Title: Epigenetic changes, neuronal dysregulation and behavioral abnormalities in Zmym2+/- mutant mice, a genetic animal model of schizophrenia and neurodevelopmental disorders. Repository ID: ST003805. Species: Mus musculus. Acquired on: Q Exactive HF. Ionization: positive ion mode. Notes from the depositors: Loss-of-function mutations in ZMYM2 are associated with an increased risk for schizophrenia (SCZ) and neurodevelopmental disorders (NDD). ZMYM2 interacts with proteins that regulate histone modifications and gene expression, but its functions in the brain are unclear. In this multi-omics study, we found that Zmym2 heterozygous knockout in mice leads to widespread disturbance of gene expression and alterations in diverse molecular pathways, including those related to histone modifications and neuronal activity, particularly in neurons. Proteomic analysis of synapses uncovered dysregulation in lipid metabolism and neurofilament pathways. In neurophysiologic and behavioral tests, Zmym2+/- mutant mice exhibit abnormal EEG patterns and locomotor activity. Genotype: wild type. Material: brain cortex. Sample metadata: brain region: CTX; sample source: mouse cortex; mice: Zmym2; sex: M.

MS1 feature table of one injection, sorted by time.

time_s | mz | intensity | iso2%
291 | 123.056 | 2.2e6 | -
291 | 100.076 | 2.3e6 | -
291 | 140.107 | 4.2e5 | -
292 | 148.061 | 7.4e5 | -
292 | 257.179 | 6.2e5 | -
292 | 284.207 | 3.6e5 | -
292 | 118.065 | 5.4e5 | -
292 | 100.076 | 2.4e6 | -
293 | 124.087 | 2.4e6 | -
293 | 123.056 | 2.0e6 | -
293 | 114.067 | 6.9e5 | -
293 | 118.065 | 5.8e5 | -
294 | 269.088 | 7.1e5 | -
295 | 625.519 | 1.8e6 | -
295 | 176.056 | 6.4e5 | -
296 | 623.503 | 3.1e5 | -
297 | 616.176 | 1.5e6 | -
297 | 314.217 | 1.2e6 | -
297 | 599.504 | 2.3e6 | -
297 | 141.001 | 5.5e5 | -
297 | 354.167 | 7.3e5 | -
297 | 297.191 | 4.4e5 | -
297 | 100.076 | 2.2e6 | -
297 | 182.104 | 8.2e5 | -
297 | 274.081 | 6.0e5 | -
298 | 600.507 | 8.9e5 | -
298 | 372.259 | 4.5e5 | -
298 | 198.185 | 1.9e6 | -
298 | 160.097 | 2.8e5 | -
298 | 123.056 | 1.1e6 | -
298 | 124.087 | 2.4e6 | -
298 | 119.036 | 4.4e5 | -
299 | 752.214 | 5.1e5 | -
299 | 295.066 | 4.6e5 | -
299 | 79.021 | 4.1e5 | -
299 | 140.107 | 5.5e5 | -
299 | 422.349 | 3.4e5 | -
300 | 159.028 | 1.9e6 | -
300 | 175.002 | 1.0e6 | -
300 | 158.027 | 1.1e6 | -
300 | 110.035 | 4.9e5 | -
300 | 401.130 | 8.1e5 | -
301 | 427.108 | 6.4e5 | -
301 | 118.065 | 6.7e5 | -
301 | 119.036 | 4.0e5 | -
302 | 86.060 | 3.0e5 | -
302 | 100.076 | 2.4e6 | -
302 | 134.291 | 2.6e5 | -
303 | 313.125 | 4.9e5 | -
303 | 270.085 | 1.3e6 | -
304 | 100.076 | 2.3e6 | -
304 | 125.071 | 1.4e6 | -
305 | 196.170 | 1.1e6 | -
305 | 147.077 | 2.5e5 | -
305 | 198.186 | 1.8e6 | -
305 | 314.146 | 6.0e5 | -
305 | 138.043 | 2.9e6 | -
305 | 124.087 | 2.1e6 | -
305 | 269.099 | 3.1e5 | -
306 | 198.185 | 2.1e6 | -
306 | 136.062 | 1.3e6 | -
307 | 100.076 | 2.6e6 | -
307 | 559.151 | 2.0e6 | 5
307 | 159.028 | 8.1e5 | -
307 | 123.056 | 1.1e6 | -
307 | 114.067 | 8.1e5 | -
307 | 125.071 | 2.1e6 | -
307 | 159.028 | 7.0e5 | -
307 | 114.092 | 3.3e5 | -
307 | 196.170 | 1.2e6 | -
307 | 238.165 | 1.0e6 | -
308 | 268.093 | 3.6e5 | -
308 | 86.060 | 2.9e5 | -
308 | 125.071 | 2.2e6 | -
308 | 138.043 | 9.7e5 | -
308 | 100.076 | 2.6e6 | -
309 | 137.043 | 4.7e5 | -
309 | 154.069 | 2.9e5 | -
309 | 270.111 | 3.9e5 | -
310 | 536.185 | 1.1e6 | -
310 | 405.146 | 4.7e5 | -
310 | 158.027 | 9.7e5 | -
310 | 144.982 | 5.7e5 | -
311 | 168.066 | 4.2e5 | -
311 | 100.076 | 2.6e6 | -
311 | 124.087 | 1.9e6 | -
311 | 272.150 | 6.7e5 | -
311 | 575.125 | 3.1e5 | -
311 | 269.101 | 2.0e6 | -
311 | 123.056 | 9.5e5 | -
311 | 158.027 | 8.9e5 | -
311 | 144.982 | 6.6e5 | -
312 | 153.066 | 1.8e6 | -
313 | 144.982 | 8.8e5 | -
313 | 159.028 | 8.4e5 | -
313 | 138.049 | 1.5e6 | -
313 | 159.028 | 1.0e6 | -
313 | 114.066 | 9.6e5 | -
314 | 196.170 | 1.2e6 | -
314 | 144.982 | 1.1e6 | -
315 | 146.980 | 6.0e5 | -
315 | 138.043 | 4.8e5 | -
315 | 158.027 | 8.9e5 | 5
315 | 263.074 | 3.3e5 | -
316 | 125.071 | 2.5e6 | -
316 | 165.114 | 2.8e5 | -
316 | 118.065 | 5.3e5 | -
316 | 132.077 | 3.3e5 | -
316 | 223.988 | 2.7e5 | -
316 | 146.980 | 6.6e5 | -
316 | 213.114 | 2.8e5 | -
316 | 305.157 | 2.7e5 | -
316 | 144.982 | 1.4e6 | -
317 | 158.027 | 7.9e5 | -
317 | 148.061 | 5.3e5 | -
317 | 385.273 | 3.5e5 | -
317 | 123.056 | 1.2e6 | -
317 | 283.175 | 2.9e6 | 1
317 | 292.073 | 3.2e5 | -
317 | 257.074 | 3.0e5 | -
318 | 125.071 | 2.7e6 | -
318 | 522.598 | 5.3e5 | 9
318 | 118.065 | 4.8e5 | -
318 | 130.050 | 2.7e5 | -
318 | 196.170 | 1.2e6 | -
318 | 291.070 | 2.8e6 | -
318 | 307.044 | 2.1e6 | -
318 | 158.027 | 8.1e5 | -
318 | 108.081 | 3.2e5 | -
319 | 196.170 | 1.2e6 | -
319 | 494.566 | 1.0e6 | 7
319 | 148.061 | 6.1e5 | -
319 | 186.222 | 5.1e5 | -
319 | 140.107 | 4.7e5 | -
319 | 427.108 | 4.6e5 | -
319 | 165.114 | 2.8e5 | -
320 | 159.028 | 2.6e6 | -
320 | 144.982 | 1.7e6 | -
320 | 175.002 | 7.5e5 | 9
320 | 118.065 | 5.0e5 | -
320 | 123.056 | 1.2e6 | -
320 | 114.067 | 7.5e5 | -
320 | 100.076 | 2.5e6 | -
320 | 159.028 | 2.4e6 | -
320 | 198.185 | 2.2e6 | -
320 | 124.087 | 1.7e6 | -
320 | 358.331 | 3.2e5 | -
320 | 339.289 | 2.8e5 | -
320 | 114.092 | 2.6e5 | -
320 | 196.170 | 1.2e6 | -
320 | 146.980 | 8.8e5 | -
320 | 148.061 | 6.7e5 | -
320 | 466.535 | 4.8e5 | -
320 | 182.985 | 3.6e5 | -
321 | 286.274 | 3.6e5 | -
321 | 574.162 | 3.5e5 | -
321 | 146.980 | 8.0e5 | -
321 | 165.114 | 2.8e5 | -
322 | 148.061 | 6.1e5 | -
322 | 104.071 | 3.3e5 | -
322 | 290.297 | 3.0e5 | -
322 | 165.114 | 2.8e5 | -
322 | 108.081 | 2.7e5 | -
323 | 159.028 | 1.1e6 | -
323 | 198.185 | 2.0e6 | -
323 | 166.098 | 6.4e5 | -
323 | 147.077 | 3.5e5 | -
323 | 141.001 | 3.5e5 | -
323 | 230.140 | 2.8e5 | -
323 | 144.982 | 1.6e6 | -
323 | 306.081 | 1.4e6 | -
323 | 384.115 | 9.0e5 | -
323 | 114.067 | 8.0e5 | -
323 | 285.096 | 6.1e5 | -
323 | 589.173 | 5.1e5 | -
323 | 186.222 | 5.0e5 | -
323 | 552.181 | 4.1e5 | -
323 | 550.629 | 3.1e5 | -
324 | 123.056 | 8.0e5 | -
324 | 125.071 | 1.9e6 | -
324 | 567.191 | 1.3e6 | -
324 | 144.982 | 1.4e6 | -
324 | 322.055 | 8.7e5 | -
325 | 330.300 | 9.3e5 | -
325 | 123.056 | 8.2e5 | -
325 | 153.054 | 4.5e5 | -
325 | 496.509 | 1.4e6 | 7
325 | 285.096 | 7.6e5 | 8
325 | 71.023 | 3.8e5 | -
325 | 71.024 | 3.2e5 | -
325 | 244.264 | 7.1e5 | -
325 | 204.087 | 3.3e5 | -
326 | 196.170 | 1.0e6 | -
326 | 231.135 | 4.4e5 | -
326 | 118.065 | 4.1e5 | -
326 | 468.478 | 9.9e5 | 6
326 | 124.087 | 1.2e6 | -
326 | 86.283 | 7.7e5 | -
327 | 158.027 | 5.2e5 | -
327 | 86.283 | 9.2e5 | -
